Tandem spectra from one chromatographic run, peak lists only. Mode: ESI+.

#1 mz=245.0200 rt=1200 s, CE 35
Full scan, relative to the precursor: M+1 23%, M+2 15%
178.014 (100), 218.955 (97), 154.998 (75), 128.954 (68), 173.009 (32), 203.994 (19), 212.989 (16), 222.008 (13), 216.983 (12), 160.004 (11), 171.162 (8), 240.035 (8), 216.971 (7), 167.113 (6), 70.052 (6), 99.054 (6)

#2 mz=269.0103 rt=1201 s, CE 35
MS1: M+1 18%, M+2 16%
176.026 (100), 128.954 (93), 158.015 (89), 134.999 (69), 153.010 (63), 199.043 (44), 198.962 (40), 181.031 (38), 227.022 (24), 199.099 (23), 145.184 (23), 57.956 (22)

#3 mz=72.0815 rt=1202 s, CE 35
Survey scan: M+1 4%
72.082 (100), 55.055 (20), 57.058 (6)

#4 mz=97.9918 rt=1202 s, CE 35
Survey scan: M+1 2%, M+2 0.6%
56.966 (100)

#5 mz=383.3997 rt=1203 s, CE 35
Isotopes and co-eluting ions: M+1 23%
290.928 (100), 272.917 (68), 308.938 (35), 177.079 (33), 193.134 (32), 115.013 (31), 72.925 (29), 162.892 (29), 72.885 (29), 70.065 (26), 248.947 (25), 76.020 (24), 231.854 (24), 108.985 (24), 72.992 (23)

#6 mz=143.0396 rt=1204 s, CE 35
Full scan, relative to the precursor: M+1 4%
120.024 (100), 97.008 (14), 138.034 (11), 143.040 (4)

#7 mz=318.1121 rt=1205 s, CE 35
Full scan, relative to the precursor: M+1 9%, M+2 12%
313.107 (100), 294.936 (97), 295.096 (78), 290.090 (77), 248.044 (44), 268.946 (38), 254.033 (25), 270.065 (24), 288.076 (19), 272.045 (16), 276.941 (13), 272.081 (13), 268.050 (12), 318.114 (11), 230.033 (10), 201.007 (7), 219.017 (6)

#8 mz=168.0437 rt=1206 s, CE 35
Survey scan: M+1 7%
145.028 (100), 102.022 (80), 120.033 (65), 163.038 (35), 122.012 (30), 140.022 (13), 163.020 (10), 168.044 (9), 126.078 (8), 84.012 (7), 143.049 (6), 78.023 (5), 122.016 (5)

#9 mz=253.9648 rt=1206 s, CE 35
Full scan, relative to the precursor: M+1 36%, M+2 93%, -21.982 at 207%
230.950 (100), 212.938 (99), 215.847 (50), 248.954 (35), 253.966 (8), 236.739 (7), 160.990 (5), 186.193 (5), 73.052 (5), 60.078 (5)

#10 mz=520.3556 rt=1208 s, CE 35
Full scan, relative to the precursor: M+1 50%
219.122 (100), 363.171 (39), 251.046 (28), 307.109 (25), 272.270 (21), 66.946 (21), 471.507 (21), 287.957 (20), 129.895 (19), 152.882 (19), 267.864 (19), 186.076 (17)

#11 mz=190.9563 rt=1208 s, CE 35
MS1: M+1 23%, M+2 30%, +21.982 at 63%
190.957 (100), 117.074 (8), 108.905 (7), 63.076 (7), 73.045 (7), 135.117 (6), 103.076 (6), 156.906 (6), 109.050 (6)

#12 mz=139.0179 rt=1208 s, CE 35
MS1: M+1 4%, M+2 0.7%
56.966 (100), 116.002 (25), 134.013 (21), 97.992 (16), 77.005 (11), 119.013 (10)

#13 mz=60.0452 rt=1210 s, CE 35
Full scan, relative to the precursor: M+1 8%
60.045 (100), 60.082 (2)

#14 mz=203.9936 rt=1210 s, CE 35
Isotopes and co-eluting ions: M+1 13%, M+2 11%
154.998 (100), 178.014 (69), 173.009 (28), 136.988 (8), 198.988 (6), 160.004 (5), 196.025 (5), 180.978 (4)

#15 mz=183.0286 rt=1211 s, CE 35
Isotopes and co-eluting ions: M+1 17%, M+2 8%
155.007 (100), 136.996 (75), 178.023 (45), 160.012 (27), 156.987 (22), 174.997 (7), 136.000 (5), 110.072 (4), 154.010 (4)

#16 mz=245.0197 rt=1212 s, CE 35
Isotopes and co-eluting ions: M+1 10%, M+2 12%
218.955 (100), 178.014 (96), 154.998 (83), 128.954 (71), 173.009 (33), 203.994 (17), 212.989 (14), 216.984 (12), 222.008 (12), 136.988 (9), 240.036 (8), 196.025 (8), 58.025 (8), 59.066 (7), 125.107 (7), 70.100 (7), 114.143 (6), 126.124 (6)

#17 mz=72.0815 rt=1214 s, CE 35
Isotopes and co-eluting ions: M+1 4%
72.081 (100), 55.055 (19), 57.058 (7)

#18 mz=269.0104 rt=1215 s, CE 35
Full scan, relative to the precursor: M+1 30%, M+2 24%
128.954 (100), 176.025 (78), 158.015 (49), 198.962 (40), 153.010 (27), 134.999 (20), 199.042 (19), 155.196 (18), 135.857 (16), 194.904 (16), 72.902 (15), 69.880 (15), 69.917 (14)

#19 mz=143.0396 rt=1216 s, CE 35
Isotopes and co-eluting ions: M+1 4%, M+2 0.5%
120.024 (100), 97.008 (14), 138.035 (10)

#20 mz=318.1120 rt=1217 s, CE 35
313.106 (100), 294.935 (78), 295.096 (77), 290.090 (67), 248.044 (39), 268.946 (38), 270.065 (28), 254.034 (26), 294.952 (22), 288.075 (16), 272.043 (14), 276.940 (13), 219.018 (11), 230.033 (10), 272.081 (10), 268.048 (9), 272.955 (8), 286.957 (7)

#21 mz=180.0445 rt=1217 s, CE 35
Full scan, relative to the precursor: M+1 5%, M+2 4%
156.987 (100), 174.985 (57), 134.013 (40), 174.997 (28), 116.002 (15), 56.966 (13), 152.023 (8), 97.992 (6), 153.009 (5)

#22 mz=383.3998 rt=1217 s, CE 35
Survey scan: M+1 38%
216.178 (100), 290.927 (59), 266.957 (21), 272.918 (19), 279.128 (13), 275.246 (13), 73.027 (13), 237.115 (12), 203.883 (12), 151.102 (12), 193.134 (11), 111.130 (11)

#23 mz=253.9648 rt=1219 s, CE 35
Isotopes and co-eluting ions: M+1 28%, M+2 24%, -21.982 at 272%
212.938 (100), 230.950 (93), 248.954 (34), 253.965 (15), 86.894 (5), 73.083 (5), 232.954 (4), 186.778 (4), 174.147 (4), 160.205 (4), 73.028 (4), 205.176 (4), 165.214 (4), 164.061 (4), 208.872 (4), 162.141 (4)

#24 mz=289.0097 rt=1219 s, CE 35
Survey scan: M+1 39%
227.034 (100), 218.956 (81), 214.215 (73), 248.119 (68), 157.179 (58), 64.884 (55)

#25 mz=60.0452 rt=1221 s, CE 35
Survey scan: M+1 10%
60.045 (100), 60.082 (2)

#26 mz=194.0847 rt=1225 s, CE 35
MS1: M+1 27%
194.085 (100), 72.082 (67), 135.044 (28), 123.011 (22), 58.066 (8), 71.074 (7), 170.976 (6), 141.022 (5), 147.081 (3)

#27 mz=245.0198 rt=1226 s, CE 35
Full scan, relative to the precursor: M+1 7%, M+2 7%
218.955 (100), 178.014 (88), 154.998 (80), 128.954 (71), 218.072 (32), 173.009 (22), 203.994 (17), 216.984 (16), 212.989 (14), 222.008 (12), 196.025 (9), 210.999 (7), 53.076 (6), 165.795 (6), 55.039 (6), 73.066 (5)

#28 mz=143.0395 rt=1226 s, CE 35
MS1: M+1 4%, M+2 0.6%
120.024 (100), 97.008 (14), 138.034 (10), 143.040 (5)

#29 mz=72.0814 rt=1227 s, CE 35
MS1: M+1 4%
72.082 (100), 55.055 (22), 57.058 (8)

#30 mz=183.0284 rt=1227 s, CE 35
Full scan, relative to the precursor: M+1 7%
155.007 (100), 136.997 (73), 178.023 (51), 160.012 (28), 156.987 (20), 174.997 (7), 136.000 (5), 135.992 (4), 110.072 (4)

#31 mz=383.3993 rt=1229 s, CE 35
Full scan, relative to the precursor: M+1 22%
290.927 (100), 272.917 (30), 266.957 (21), 267.959 (20), 217.085 (19), 313.909 (18), 54.019 (18), 259.159 (18), 374.411 (18), 80.047 (16), 91.859 (15)

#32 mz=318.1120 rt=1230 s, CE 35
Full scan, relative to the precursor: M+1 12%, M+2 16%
313.107 (100), 294.935 (87), 290.091 (81), 295.096 (78), 248.044 (46), 268.946 (32), 254.033 (29), 270.064 (24), 294.952 (23), 288.075 (20), 272.081 (14), 272.044 (13), 276.939 (12), 230.033 (10), 219.017 (9), 272.955 (8), 268.049 (8), 128.056 (7)

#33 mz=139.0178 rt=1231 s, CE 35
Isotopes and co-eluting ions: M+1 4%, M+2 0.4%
56.966 (100), 134.013 (16), 116.002 (16), 97.992 (15), 118.843 (11), 73.075 (11), 126.859 (9), 98.097 (9), 56.005 (8)

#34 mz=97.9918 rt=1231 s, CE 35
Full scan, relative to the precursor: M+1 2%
56.966 (100)

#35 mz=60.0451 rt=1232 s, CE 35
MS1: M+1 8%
60.045 (100), 60.082 (2)

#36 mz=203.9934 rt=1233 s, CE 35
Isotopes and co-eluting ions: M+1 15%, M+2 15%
154.998 (100), 178.014 (70), 173.009 (29), 136.988 (7), 160.004 (6), 198.988 (6), 180.977 (4)

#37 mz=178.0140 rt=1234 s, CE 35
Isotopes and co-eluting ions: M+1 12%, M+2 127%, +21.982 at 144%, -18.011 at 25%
156.987 (100), 174.985 (58), 134.013 (41), 174.998 (30), 116.002 (20), 56.966 (14), 152.023 (11), 97.992 (7), 153.009 (4)

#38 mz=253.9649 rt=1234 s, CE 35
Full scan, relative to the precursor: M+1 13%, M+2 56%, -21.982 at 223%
230.950 (100), 212.938 (95), 248.954 (28), 216.829 (27), 253.965 (13), 216.842 (7), 83.086 (6), 73.068 (5), 203.207 (5), 70.895 (5), 181.057 (5), 172.177 (4)

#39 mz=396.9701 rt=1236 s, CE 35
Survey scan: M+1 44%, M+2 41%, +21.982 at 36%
370.900 (100), 227.044 (36), 175.913 (28), 298.229 (27), 56.058 (27), 134.022 (27), 91.121 (27), 84.893 (27), 59.978 (24)

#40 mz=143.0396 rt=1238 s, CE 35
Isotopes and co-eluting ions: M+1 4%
120.024 (100), 97.008 (14), 138.034 (11), 78.998 (4)

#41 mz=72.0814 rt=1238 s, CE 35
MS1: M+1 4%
72.082 (100), 55.055 (21), 57.058 (7)

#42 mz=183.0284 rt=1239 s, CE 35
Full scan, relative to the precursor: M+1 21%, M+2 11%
155.007 (100), 136.996 (86), 178.023 (54), 160.012 (32), 156.987 (23), 174.997 (8), 154.011 (4), 136.000 (4)

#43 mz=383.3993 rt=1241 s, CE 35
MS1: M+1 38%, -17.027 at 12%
290.927 (100), 272.918 (38), 356.921 (22), 190.863 (17), 227.031 (17), 222.083 (16), 108.863 (15)

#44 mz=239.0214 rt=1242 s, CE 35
211.000 (100), 192.990 (99), 215.973 (50), 216.005 (41), 234.016 (40), 193.134 (39), 230.949 (13), 212.938 (9), 233.976 (8), 221.129 (7), 176.108 (6), 197.962 (6), 165.139 (6), 212.128 (6), 56.050 (6), 239.022 (5), 148.113 (4)

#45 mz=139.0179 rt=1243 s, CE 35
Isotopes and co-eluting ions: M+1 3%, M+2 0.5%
56.966 (100), 97.992 (21), 116.002 (16), 134.013 (14), 65.092 (10), 65.088 (10), 84.109 (9), 65.051 (9), 63.008 (9), 87.922 (8)

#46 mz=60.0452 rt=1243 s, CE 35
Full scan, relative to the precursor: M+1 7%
60.045 (100), 60.082 (2)

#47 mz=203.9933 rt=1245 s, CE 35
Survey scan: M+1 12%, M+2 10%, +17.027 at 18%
154.998 (100), 178.014 (71), 173.009 (31), 136.988 (6), 198.988 (5), 160.004 (4), 180.977 (4)

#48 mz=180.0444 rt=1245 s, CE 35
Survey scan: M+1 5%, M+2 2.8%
153.010 (100), 134.999 (80), 176.026 (51), 158.015 (32)

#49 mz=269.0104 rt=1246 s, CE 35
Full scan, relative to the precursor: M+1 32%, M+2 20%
176.026 (100), 128.954 (80), 158.015 (61), 134.999 (45), 199.042 (44), 153.010 (27), 198.963 (25), 198.110 (23), 179.878 (19), 251.130 (18), 68.045 (18), 60.079 (17)

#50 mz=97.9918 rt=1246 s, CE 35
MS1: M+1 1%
56.966 (100)

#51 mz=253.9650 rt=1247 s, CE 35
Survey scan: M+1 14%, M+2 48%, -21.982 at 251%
212.939 (100), 230.949 (100), 248.954 (36), 227.022 (5), 130.864 (5), 133.934 (4), 228.901 (4), 202.950 (4), 121.003 (4), 81.070 (4)

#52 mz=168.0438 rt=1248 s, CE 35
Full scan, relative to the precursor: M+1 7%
145.028 (100), 102.022 (73), 120.033 (64), 122.012 (32), 163.038 (28), 140.022 (10), 126.078 (10), 163.020 (9), 84.012 (7), 125.038 (6), 104.002 (5), 78.023 (5), 168.044 (4), 161.067 (4), 125.082 (4)

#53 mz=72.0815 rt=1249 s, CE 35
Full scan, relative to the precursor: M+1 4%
72.081 (100), 55.055 (19), 57.058 (7)

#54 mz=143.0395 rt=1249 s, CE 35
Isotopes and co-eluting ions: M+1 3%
120.024 (100), 97.008 (15), 138.034 (12), 143.040 (5)

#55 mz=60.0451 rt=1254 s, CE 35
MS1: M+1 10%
60.045 (100), 60.082 (2)

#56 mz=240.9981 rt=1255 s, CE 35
212.988 (100), 236.003 (27), 230.999 (23), 194.987 (21), 235.972 (19), 212.998 (17), 194.978 (12), 218.004 (11), 215.971 (11), 171.113 (10), 217.971 (8), 214.939 (6), 236.014 (6), 150.977 (5), 125.108 (5)

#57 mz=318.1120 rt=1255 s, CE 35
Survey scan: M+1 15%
313.107 (100), 294.935 (96), 295.096 (65), 290.090 (64), 248.044 (38), 268.946 (26), 254.034 (20), 270.065 (19), 294.951 (17), 276.939 (13), 272.044 (12), 288.075 (12), 268.049 (12), 318.112 (10), 272.080 (9), 272.955 (9), 230.034 (8), 219.017 (8)

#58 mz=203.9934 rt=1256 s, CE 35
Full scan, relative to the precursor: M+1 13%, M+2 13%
154.998 (100), 178.014 (68), 173.009 (29), 136.988 (7), 198.988 (5), 160.004 (5)

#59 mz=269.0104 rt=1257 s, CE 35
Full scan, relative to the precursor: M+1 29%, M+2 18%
176.025 (100), 128.954 (72), 158.015 (51), 153.010 (40), 199.042 (29), 134.999 (29), 198.962 (28), 74.884 (16), 73.096 (16), 73.905 (15)

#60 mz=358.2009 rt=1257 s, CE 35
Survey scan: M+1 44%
352.921 (100), 334.922 (95), 290.923 (71), 282.936 (48), 306.905 (46), 331.910 (40), 264.925 (34), 288.896 (32), 268.947 (31), 274.806 (31), 316.928 (27), 288.109 (26), 117.888 (26), 261.976 (26), 291.970 (25), 70.052 (24), 218.105 (23), 152.023 (23)

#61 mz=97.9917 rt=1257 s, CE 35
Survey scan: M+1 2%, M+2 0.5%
56.966 (100)

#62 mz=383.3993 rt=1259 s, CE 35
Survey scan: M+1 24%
290.928 (100), 308.937 (22), 227.032 (20), 353.851 (17), 276.938 (17)

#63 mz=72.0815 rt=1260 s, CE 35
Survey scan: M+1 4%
72.082 (100), 55.055 (17), 57.058 (5)

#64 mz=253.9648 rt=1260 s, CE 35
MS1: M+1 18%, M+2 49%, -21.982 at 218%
212.938 (100), 230.950 (91), 215.811 (49), 248.954 (31), 253.966 (12), 129.827 (7), 248.045 (5), 52.927 (5), 82.946 (5), 101.051 (4), 68.988 (4)

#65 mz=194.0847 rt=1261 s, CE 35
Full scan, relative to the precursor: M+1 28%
194.085 (100), 72.082 (67), 135.044 (29), 123.011 (22), 58.066 (8), 71.074 (6), 141.022 (4), 170.976 (3)

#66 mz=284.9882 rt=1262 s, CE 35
212.989 (100), 128.954 (92), 258.949 (68), 236.004 (40), 262.001 (38), 256.983 (33), 233.132 (26), 59.910 (24), 214.938 (22), 113.029 (22), 227.834 (22)

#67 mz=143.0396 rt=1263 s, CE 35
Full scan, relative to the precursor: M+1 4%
120.024 (100), 97.008 (17), 138.034 (13)

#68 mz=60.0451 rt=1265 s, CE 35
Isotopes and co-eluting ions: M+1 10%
60.045 (100), 60.082 (2)

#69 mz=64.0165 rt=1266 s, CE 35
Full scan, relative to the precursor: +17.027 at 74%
50.919 (100), 55.723 (98), 50.918 (86)

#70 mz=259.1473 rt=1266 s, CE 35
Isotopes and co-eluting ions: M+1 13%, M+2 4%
212.988 (100), 236.005 (63), 235.971 (28), 230.999 (21), 212.976 (19), 194.978 (18), 230.964 (16), 253.969 (16), 212.953 (13), 217.994 (13), 253.982 (10), 254.015 (10), 235.992 (9), 250.948 (8), 236.948 (6), 217.159 (6), 230.933 (5), 231.174 (5)

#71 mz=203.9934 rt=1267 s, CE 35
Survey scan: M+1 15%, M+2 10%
154.998 (100), 178.014 (68), 173.009 (28), 136.988 (7), 198.988 (5)

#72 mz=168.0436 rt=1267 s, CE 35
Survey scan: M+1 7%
145.028 (100), 102.022 (90), 120.033 (84), 122.012 (33), 163.038 (27), 140.022 (20), 163.021 (13), 168.044 (12), 126.078 (7), 125.038 (6), 84.012 (5), 121.994 (5), 143.049 (5)

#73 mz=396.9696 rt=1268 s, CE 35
219.119 (100), 370.900 (94), 350.897 (32), 301.978 (26), 384.393 (26), 80.019 (26), 216.005 (24)

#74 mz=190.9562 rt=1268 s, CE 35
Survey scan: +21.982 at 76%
190.957 (100), 119.160 (8), 59.029 (8), 71.009 (8), 117.074 (7), 175.193 (7), 74.075 (7), 169.869 (7), 72.972 (7), 168.974 (6), 71.966 (6), 70.029 (6), 71.007 (6), 75.099 (6), 51.054 (6)

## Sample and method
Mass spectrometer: Q Exactive
Preparation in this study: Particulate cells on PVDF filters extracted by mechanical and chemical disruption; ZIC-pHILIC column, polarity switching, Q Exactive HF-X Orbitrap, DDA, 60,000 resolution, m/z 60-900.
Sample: material: standard mix of compounds in water; run type: standard; method: HILIC positive mode DDA; chromatography: HILIC; SeQuant ZIC- pHILIC (150 x 2.1mm,5um); sample source: Standards
Project: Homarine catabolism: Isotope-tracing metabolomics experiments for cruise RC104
